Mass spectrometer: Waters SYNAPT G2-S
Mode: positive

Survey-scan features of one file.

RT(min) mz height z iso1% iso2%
9.52 794.700 2.9e3 - - -
9.55 953.307 4.1e3 - - -
9.55 1021.547 3.1e3 - - -
9.63 841.448 6.6e3 - - -
9.79 893.973 4.2e3 - - -
9.79 953.583 2.5e3 - - -
9.83 1021.402 3.0e3 - - -
9.83 841.202 2.6e3 - - -
9.86 841.282 2.4e3 - - -
9.99 841.569 2.3e3 - - -
10.02 841.622 2.5e3 - - -
10.02 96.962 1.4e3 - - -
10.10 841.508 1.8e3 - - -
10.12 894.041 2.2e3 - - -
10.28 893.789 1.3e3 - - -
10.30 149.024 1.3e3 - - -
10.33 893.845 2.1e3 - - -
10.35 884.718 1.2e3 - - -
10.44 174.993 9.2e2 - - -
10.45 98.985 1.1e3 - - -
10.81 332.332 5.6e3 1 27 -
10.81 209.191 8.8e2 - - -
10.91 583.326 7.5e2 - - -
10.93 841.296 7.9e2 - - -
10.93 285.206 6.5e2 - - -
10.98 99.970 5.5e2 - - -
10.99 285.095 7.1e2 - - -
10.99 293.209 6.9e2 - - -
11.01 326.379 1.8e3 - - -
11.01 818.360 1.3e3 - - -
11.01 141.984 1.3e3 - - -
11.02 149.061 1.5e3 - - -
11.07 337.106 3.8e3 1 19 -
11.07 115.965 1.2e3 - - -
11.14 823.310 2.2e3 1 66 -
11.14 186.186 9.8e2 - - -
11.16 839.291 4.3e3 1 52 23
11.19 243.885 8.4e2 - - -
11.19 846.391 5.5e2 - - -
11.21 823.318 2.9e3 1 51 -
